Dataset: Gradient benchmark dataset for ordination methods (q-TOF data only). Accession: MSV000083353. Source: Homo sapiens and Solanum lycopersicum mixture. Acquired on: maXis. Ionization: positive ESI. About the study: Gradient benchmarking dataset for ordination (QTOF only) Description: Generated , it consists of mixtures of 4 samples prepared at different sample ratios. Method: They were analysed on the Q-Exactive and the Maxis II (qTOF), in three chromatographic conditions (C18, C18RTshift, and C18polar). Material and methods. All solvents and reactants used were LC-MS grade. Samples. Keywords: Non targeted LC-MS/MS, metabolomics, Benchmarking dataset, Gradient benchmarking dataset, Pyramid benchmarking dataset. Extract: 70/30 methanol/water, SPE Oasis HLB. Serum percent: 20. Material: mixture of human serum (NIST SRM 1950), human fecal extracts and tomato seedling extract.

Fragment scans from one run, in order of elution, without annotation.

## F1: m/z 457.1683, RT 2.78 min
145.0493[100.0], 127.0384[65.2], 115.0385[64.5], 97.0277[64.0], 85.0274[38.7], 133.0492[18.4], 109.0278[18.3], 241.0692[14.1], 163.0607[12.7], 99.0435[7.3], 259.0843[6.8], 98.0314[5.8], 223.0596[5.4], 146.0539[5.2], 193.0504[5.2], 295.1044[5.0], 116.0430[4.1], 91.0376[4.0], 128.0418[4.0]

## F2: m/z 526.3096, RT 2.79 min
519.7689[100.0], 457.2086[91.4], 416.3535[75.8], 520.2680[58.9], 161.1321[39.8], 457.7095[34.0], 255.2115[30.5], 417.3571[20.9], 462.7516[19.3], 145.0490[18.2], 520.7679[17.2], 479.1389[14.2], 127.0383[11.5], 126.1272[9.5], 147.1167[9.5], 115.0380[9.3], 447.7469[9.2], 273.2219[8.9], 97.0276[8.4], 453.7479[8.2], 124.1118[7.8], 463.2538[7.7], 398.3425[7.6], 114.0912[7.0], 458.2113[6.5], 145.1013[5.4], 85.0264[5.4], 256.2137[5.2], 107.0842[5.1], 133.0486[5.1], 163.0603[4.9], 329.0869[4.7], 159.1160[4.6], 133.1004[4.1]

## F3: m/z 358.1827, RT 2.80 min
237.0294[100.0], 161.1321[65.3], 219.0201[57.1], 255.2111[39.3], 261.0288[35.5], 201.0071[31.5], 279.0408[27.7], 177.0060[27.0], 98.9742[27.0], 147.1155[25.6], 173.1343[19.9], 189.0098[17.0], 97.0267[16.2], 107.0845[15.4], 159.1165[14.9], 158.9966[14.7], 170.9969[14.7], 273.2242[14.1], 243.0215[11.5], 345.0453[11.4], 195.0160[11.3], 213.0100[11.2], 105.0700[11.1], 248.0563[10.7], 256.2147[10.6], 255.0396[10.6], 316.2654[10.1], 145.1013[10.1], 125.1190[9.9], 242.0554[9.9], 165.0071[9.8], 238.0322[9.2], 191.0428[9.0], 116.9839[8.9], 187.1487[8.8], 194.9957[8.7]

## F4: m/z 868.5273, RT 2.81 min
868.5056[100.0]

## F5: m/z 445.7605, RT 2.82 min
430.3338[100.0], 398.3441[36.3], 273.2216[34.4], 428.3168[17.8], 161.1321[16.8], 255.2119[11.5], 431.3370[10.4], 399.3434[8.8], 383.2922[6.0], 412.3201[5.8]

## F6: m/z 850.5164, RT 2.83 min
850.4958[100.0], 850.3367[1.3], 850.2542[0.5]

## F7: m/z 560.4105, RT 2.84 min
558.3798[100.0], 527.7673[32.2], 161.1311[26.8], 457.2097[16.8], 528.2679[13.7], 416.3558[11.8], 163.1129[11.7], 149.0963[8.6], 201.0103[8.5], 237.0353[8.5], 255.2126[7.7], 457.7168[7.3], 95.0842[6.4], 145.0505[6.0], 528.7756[6.0], 558.2954[5.9], 557.7748[5.7], 159.1147[5.5], 381.0767[5.5], 121.0963[4.7], 479.1377[4.7], 261.0291[4.6], 458.2191[4.6], 513.1170[4.6], 528.7427[4.5], 131.0735[4.4], 537.2551[4.1]

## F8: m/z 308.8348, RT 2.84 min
263.0817[100.0], 206.0839[18.0], 205.0737[16.9], 281.0889[13.2], 207.0953[12.7], 234.0797[11.2], 264.0868[10.9], 235.0907[10.5], 167.0012[10.4], 217.0738[9.5], 263.0478[9.5], 208.0842[6.5], 82.0652[6.5], 179.0574[5.9], 107.0509[5.9], 166.0795[5.5], 259.0806[5.4]

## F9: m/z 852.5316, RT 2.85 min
850.4963[100.0]

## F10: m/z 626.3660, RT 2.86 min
623.0356[100.0], 624.0371[32.0], 541.0136[11.3], 622.0308[5.7], 559.0294[4.6]

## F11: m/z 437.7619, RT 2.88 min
416.3560[100.0], 398.3426[67.5], 357.2300[44.4], 339.2197[33.5], 337.1991[26.8], 98.0942[25.8], 218.0808[25.1], 399.3485[24.8], 194.0131[24.6], 417.3698[20.1], 176.9747[19.4], 299.1846[19.4]

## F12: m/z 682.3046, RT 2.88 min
221.0809[100.0], 207.0661[31.1], 222.0845[13.0], 179.0700[12.7], 147.0431[7.1], 623.2189[6.3], 177.0538[4.8]

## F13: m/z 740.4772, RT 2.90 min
255.2113[100.0], 722.4467[58.4], 161.1331[29.1], 273.2211[27.4], 145.0492[25.5], 127.0399[23.3], 256.2106[20.2], 723.4460[19.7], 114.0914[12.3], 597.3247[11.1], 147.1168[11.1], 163.0602[10.1], 251.0928[9.3], 398.3408[9.2], 435.2742[8.6], 124.1129[6.4], 724.4495[6.0], 257.2218[5.9], 159.1174[5.7], 416.3606[5.7], 145.1013[5.3], 151.1110[5.3], 723.5052[5.0], 578.4168[4.5], 85.0244[4.4], 162.1361[4.4], 622.0389[4.4], 274.2267[4.3]

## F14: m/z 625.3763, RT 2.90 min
622.0308[100.0], 623.0341[31.5], 540.0078[12.9], 468.2500[7.4], 477.9911[5.7], 558.0179[4.1]

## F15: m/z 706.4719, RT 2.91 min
704.4333[100.0], 602.0302[55.2], 644.0201[39.7], 137.0615[25.6], 104.0647[24.7], 285.1097[24.1], 691.2339[19.4], 490.1540[18.3], 120.0795[17.4], 424.2298[17.4], 147.1164[17.2], 157.0653[17.2]

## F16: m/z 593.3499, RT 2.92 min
344.1733[100.0], 343.1661[46.0], 345.1765[20.9], 468.2513[15.7], 469.2561[14.7], 470.2621[4.1]

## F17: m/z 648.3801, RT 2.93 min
133.0880[100.0], 522.2572[62.9], 283.1858[61.3], 166.0898[55.7], 221.1377[48.4], 177.1087[46.4], 645.3600[38.4], 187.0754[37.1], 646.8575[36.1], 523.2572[35.1], 357.1742[34.4], 287.1492[33.8], 622.0418[33.5], 490.2249[33.1], 181.0517[32.1], 419.2297[32.1], 375.2054[31.1], 321.1155[30.8], 479.2471[30.5], 465.1194[30.1], 165.0612[29.1], 499.2381[29.1], 646.2333[29.1], 593.3297[28.8], 109.0266[28.1], 377.1642[27.2], 309.1915[26.8], 331.1723[26.2], 311.1432[25.5]

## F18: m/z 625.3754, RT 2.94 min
622.0306[100.0], 623.0332[30.9], 540.0082[14.1], 468.2500[8.1], 477.9904[5.6], 593.3352[5.1], 558.0186[4.9], 541.0127[4.3]

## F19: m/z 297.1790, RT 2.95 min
285.1601[100.0], 211.1234[48.2], 212.1296[45.1], 225.1377[31.4], 124.0755[27.9], 126.0903[23.3], 272.1545[22.1], 286.1621[21.9], 270.1350[19.0], 213.1395[18.8], 269.1283[18.5], 178.0862[16.6], 180.0975[16.6], 271.1467[15.4], 152.0728[14.0], 239.1553[13.0], 136.0746[12.6], 110.0599[12.4], 166.0885[12.2], 226.1425[11.9], 198.1132[10.8], 284.1509[10.2], 227.1543[9.7], 83.0857[9.6], 199.1174[8.8], 224.1252[7.9], 214.1408[7.9], 134.0937[7.7], 164.0673[7.4], 165.0735[7.1], 197.1075[7.1], 283.1483[6.5], 162.0915[6.5], 148.0780[6.3], 267.1455[6.2], 261.1385[6.1]

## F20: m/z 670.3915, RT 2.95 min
177.1135[100.0], 133.0872[92.2], 633.2958[78.4], 401.1402[77.4], 508.2089[71.9], 166.0906[55.7], 667.8743[54.1], 221.1388[49.1], 667.3669[38.4], 188.1041[37.7], 283.1821[35.6], 331.1758[33.9], 622.0386[33.4], 287.1498[32.4], 134.0870[31.5], 89.0563[31.3], 602.0265[28.4], 383.1322[28.3], 595.3425[26.7], 239.1538[25.7], 435.2271[25.7], 596.3478[24.4], 657.3767[22.2], 180.1041[22.0], 668.3573[21.2], 667.8217[20.5], 117.0904[20.2]

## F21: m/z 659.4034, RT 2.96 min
133.0858[100.0], 177.1113[80.9], 221.1408[22.8], 283.1729[22.1], 89.0586[21.5], 134.0886[18.5], 470.2643[16.8], 595.3420[13.3], 639.3519[11.3], 117.0912[10.7], 347.1717[9.6], 639.2695[9.4], 567.3032[9.1], 239.1487[8.8], 309.1865[8.6], 523.2815[7.7], 375.2007[7.6], 222.1391[7.5], 391.1900[7.3], 257.1229[7.3], 551.2880[6.9], 124.0833[6.5], 144.0793[6.4], 349.1856[6.4], 611.3470[6.0], 343.1721[5.7], 481.2614[5.6], 243.1201[5.5], 345.1876[5.5], 602.0322[5.5], 435.2232[5.4], 657.3706[5.3]

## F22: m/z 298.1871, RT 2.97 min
285.1596[100.0], 166.0860[82.0], 225.1399[45.3], 213.1393[40.9], 212.1300[40.7], 178.0855[38.8], 211.1230[35.3], 272.1514[34.7], 180.1022[30.0], 126.0908[29.2], 152.0693[25.9], 271.1450[25.7], 286.1660[22.0], 124.0747[21.5], 226.1454[19.9], 198.1143[18.2], 227.1523[16.6], 273.1598[15.3], 270.1362[14.2], 148.0761[11.7], 120.0816[11.4], 214.1414[11.2], 257.1281[10.4], 160.0714[9.7], 150.0937[8.3], 199.1205[8.0], 284.1529[7.8], 122.0974[7.7], 108.0800[7.4], 127.0943[7.3], 269.1266[7.2], 132.0786[7.1], 134.0957[6.8], 136.0759[6.6], 209.1200[6.4], 106.0659[6.3]

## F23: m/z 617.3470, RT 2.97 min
492.2475[100.0], 202.0839[76.1], 315.1685[52.3], 190.0831[42.4], 367.1630[32.2], 327.1700[30.4], 148.0741[27.9], 493.2509[25.9], 281.1635[11.7], 540.0101[10.9], 508.2147[9.1], 401.1380[9.1], 595.3462[8.8], 203.0880[8.1], 470.2662[8.0], 345.1805[7.9], 573.3378[7.8], 191.0877[7.2], 158.0952[6.9], 448.2585[6.9], 316.1697[6.7], 368.1705[6.4], 328.1706[6.1], 325.1506[5.8], 477.9915[5.5], 313.1565[5.2], 596.3583[4.9], 558.0253[4.3]

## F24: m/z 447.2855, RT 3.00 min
430.3328[100.0], 273.2213[38.1], 431.3374[33.7], 324.1473[32.2], 133.0865[19.6], 255.2162[14.2], 161.1331[12.3], 383.3007[11.9], 325.1549[11.2], 274.2234[10.9], 428.3085[9.2], 156.1055[8.1], 128.0659[7.7], 159.1178[7.5], 179.1014[6.8], 175.1522[6.7], 89.0533[5.6], 147.0794[5.3], 180.0983[5.3], 359.1230[5.0], 401.1446[5.0], 233.1361[5.0], 130.0647[4.9], 113.0605[4.7], 373.2886[4.7], 269.1316[4.7], 290.0516[4.5], 147.1221[4.4], 270.0674[4.4], 115.0758[4.4], 177.1215[4.3]

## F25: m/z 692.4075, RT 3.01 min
133.0855[100.0], 177.1108[66.9], 689.8828[43.0], 188.1031[42.5], 689.3842[38.5], 602.0238[38.4], 144.0759[31.5], 166.0910[31.3], 221.1394[26.9], 283.1802[26.2], 690.3883[24.2], 540.0099[21.0], 89.0595[19.4], 622.0401[18.7], 595.3443[14.8], 567.2984[14.6], 178.1139[14.5], 243.1251[13.9], 657.3696[13.8], 648.9794[13.2], 207.0548[13.1], 134.0888[12.6], 159.0968[12.6], 435.2236[12.5], 331.1712[12.4], 391.1780[12.0]

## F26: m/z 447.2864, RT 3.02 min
430.3326[100.0], 431.3358[25.0], 128.0700[12.5]

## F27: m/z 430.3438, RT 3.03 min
128.0698[100.0], 161.1319[32.0], 273.2221[18.8], 255.2104[15.7], 156.1024[13.1], 100.0761[11.3], 147.1184[9.3], 129.0737[8.2], 159.1167[6.9], 140.1030[5.7], 412.3222[5.5], 173.1335[4.9], 274.2276[4.3]

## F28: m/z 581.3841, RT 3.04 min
456.2829[100.0], 331.2026[55.2], 457.2896[36.8], 578.3995[31.1], 579.4041[26.7], 332.2056[18.4], 333.2007[10.8], 180.0978[9.3], 579.3381[8.9], 269.1263[8.6], 253.0999[8.3], 249.1494[8.0], 177.0565[7.6], 255.2256[6.8], 271.0547[6.8], 126.0904[6.2], 166.0871[6.2], 161.1359[6.1], 342.0700[5.9], 329.1864[5.8], 458.3010[5.8], 478.1940[5.6], 136.1110[5.6], 267.0695[5.6], 579.2557[5.3], 578.2164[5.1]

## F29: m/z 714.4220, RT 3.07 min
177.1115[100.0], 133.0849[86.6], 221.1382[45.5], 144.0754[37.8], 188.1031[37.3], 178.1140[31.8], 251.0925[26.9], 711.8889[25.3], 283.1744[24.7], 175.1033[23.7], 711.4144[23.1], 712.3731[21.9], 435.2183[21.4], 207.0585[19.7], 507.2731[18.4], 265.1730[18.2], 252.0742[18.1], 430.3397[17.9], 479.2460[17.6], 232.1314[15.9], 565.9643[15.7], 581.2924[15.7], 167.1056[15.1]

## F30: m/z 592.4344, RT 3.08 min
470.2678[100.0], 345.1822[76.8], 574.4125[31.5], 255.2131[31.4], 466.2330[25.8], 300.1848[20.8], 344.1777[13.9], 299.1371[12.4], 471.2728[9.8], 575.4158[8.8], 138.1260[8.0], 147.1186[7.9], 343.1602[7.6], 256.2197[7.4], 576.4018[7.0], 161.1309[6.2], 470.1998[6.2], 160.1163[5.7], 327.1713[5.5], 299.1726[5.5], 285.1092[5.3], 295.1019[5.3], 267.0960[5.2], 331.2083[5.1], 201.0549[5.1], 301.1925[4.8], 435.2592[4.8], 150.0953[4.4], 321.0752[4.3], 199.1501[4.2], 574.3617[4.2], 85.0304[4.1], 255.0728[4.1]

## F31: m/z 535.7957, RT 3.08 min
302.9864[100.0], 348.9770[48.9], 188.0743[39.1], 301.9785[21.6], 293.9583[20.4], 319.9901[15.9], 201.9598[11.9], 303.9915[9.8], 161.1298[9.6], 300.9941[9.3], 430.3731[7.5], 144.0882[7.5], 311.9704[7.3], 109.0659[7.1], 294.9565[7.0], 350.9788[6.8], 349.9756[6.5], 278.9885[6.5], 277.9852[5.6], 315.1844[5.6], 273.2238[5.3], 140.1425[5.0], 187.0673[5.0], 233.0585[4.8], 247.0600[4.8], 301.9332[4.8], 346.9802[4.8], 349.1537[4.7], 163.0613[4.7], 348.9312[4.6], 479.1343[4.6], 526.7798[4.4], 174.1296[4.2], 96.0735[4.1], 190.0715[4.1]

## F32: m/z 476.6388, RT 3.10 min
133.0837[100.0], 89.0587[34.6], 177.1102[32.2], 102.0661[17.9], 159.1004[16.8], 221.1319[7.7], 240.1548[6.7], 87.0440[6.2], 88.0476[5.7], 155.0966[5.6], 338.2081[5.4], 337.2001[5.4], 288.0921[5.3], 226.0913[5.2], 123.0762[5.0], 90.0633[4.8], 414.3410[4.8], 125.0702[4.7], 139.0838[4.7], 93.0452[4.6], 173.0113[4.6], 185.0903[4.6], 269.0826[4.6]

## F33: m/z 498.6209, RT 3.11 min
133.0847[100.0], 177.1121[76.9], 251.0831[53.9], 496.3052[51.6], 398.3379[41.0], 233.0737[36.1], 277.0983[33.8], 399.3437[33.3], 496.5944[28.7], 181.0381[28.1], 221.1467[27.3], 207.0523[24.4], 496.9431[23.5], 303.1147[22.6], 89.0565[22.6], 182.0571[19.9], 166.0865[19.5], 283.1832[18.7], 321.1223[17.3], 188.1032[16.7], 463.2544[14.9], 160.0434[14.8], 218.1017[14.5], 138.0326[13.5]

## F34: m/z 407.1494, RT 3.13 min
286.0272[100.0], 288.0238[35.3], 258.0334[20.1], 318.0546[18.0], 287.0316[17.0], 260.0287[6.0], 320.0505[6.0], 319.0563[5.1]

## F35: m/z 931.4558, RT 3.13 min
639.3363[100.0], 222.1125[51.1], 621.3332[49.3], 293.1842[39.6], 147.0420[37.4], 293.1048[34.7], 640.3386[33.4], 457.2881[24.3], 291.1743[24.2], 622.3396[22.2], 440.2624[22.0], 219.1490[17.4], 223.1179[15.1], 220.1524[12.9], 512.2765[11.8], 641.3489[11.7], 593.3337[11.4], 236.1332[9.7], 191.1544[9.4], 623.3395[9.3], 603.3140[9.2], 165.0531[8.7], 155.0708[8.3], 439.2574[8.3], 834.6368[8.2], 632.2795[7.7], 451.1594[7.6], 288.1268[7.0], 619.3139[7.0], 270.1203[6.9], 869.0163[6.8], 294.1870[6.7], 174.0974[6.5]

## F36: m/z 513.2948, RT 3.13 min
511.6104[100.0], 511.2745[87.0], 133.0845[84.2], 177.1121[78.1], 277.0963[48.8], 251.0781[46.8], 144.0775[28.1], 207.0561[27.1], 218.0985[23.7], 89.0571[22.2], 166.0885[19.4], 221.1392[19.2], 174.0699[19.2], 233.0715[18.8], 453.2021[17.8], 283.1745[16.5], 367.1436[16.4]

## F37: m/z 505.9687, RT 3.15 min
177.1128[100.0], 133.0847[77.1], 221.1379[48.3], 89.0577[32.1], 144.0751[26.2], 283.1793[21.6], 174.0748[20.3], 207.0545[18.2], 303.1125[17.1], 166.0905[15.8], 178.1149[14.7], 188.1022[14.5], 243.1171[13.9], 161.0654[13.7], 437.2311[13.7], 277.0962[13.3], 284.1834[13.0], 251.0777[12.3], 481.2653[11.9], 152.0567[11.7], 435.2257[11.1], 199.0930[10.9], 233.0746[10.2], 131.0684[10.1], 287.1508[9.8], 479.2464[9.5], 393.2182[8.9]

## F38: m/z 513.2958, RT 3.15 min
207.0543[100.0], 133.0845[90.2], 277.0982[81.2], 177.1129[77.9], 251.0797[74.8], 511.6113[62.9], 89.0567[53.4], 189.0443[50.0], 144.0785[49.6], 283.1720[42.1], 166.0960[38.1], 227.0997[33.8], 152.0607[33.1], 511.2800[32.6], 196.0832[29.8], 218.0979[29.8], 160.0426[29.3], 109.1020[26.5], 383.1998[26.2], 471.2423[26.0], 303.1112[25.0], 221.1409[24.8], 315.1607[24.3], 321.1160[23.6]

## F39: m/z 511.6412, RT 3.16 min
177.1118[100.0], 251.0814[68.2], 133.0856[60.4], 144.0772[39.2], 207.0531[37.7], 138.0329[37.5], 277.0947[33.3], 147.0395[31.0], 463.2499[25.0], 255.1023[22.6], 89.0568[21.0], 409.1757[19.5], 205.0119[18.8], 233.0758[17.1], 239.1468[16.8], 375.1851[16.8], 240.1065[16.5], 267.1080[16.1], 321.1191[15.5], 243.1252[14.6], 163.0238[14.0], 151.0371[13.9], 161.0566[13.9]

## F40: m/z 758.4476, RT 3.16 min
133.0853[100.0], 177.1080[75.7], 89.0576[63.8], 166.0885[53.2], 221.1423[49.4], 283.1698[48.1], 326.1715[43.3], 129.1023[40.4], 428.3125[40.1], 435.1469[40.1], 159.0981[33.6], 347.1708[33.6], 222.1403[31.4], 490.1774[30.5], 271.0559[30.1], 511.1359[28.9], 277.1380[28.2], 748.5940[28.2], 756.4365[28.2], 284.1816[27.6], 569.3162[27.6], 622.0336[27.6], 641.1974[27.6], 180.1024[27.2], 189.1077[27.2], 695.4191[27.2], 755.3961[26.0], 179.0778[25.6], 708.9606[25.6], 254.1317[24.7], 632.2238[24.7]
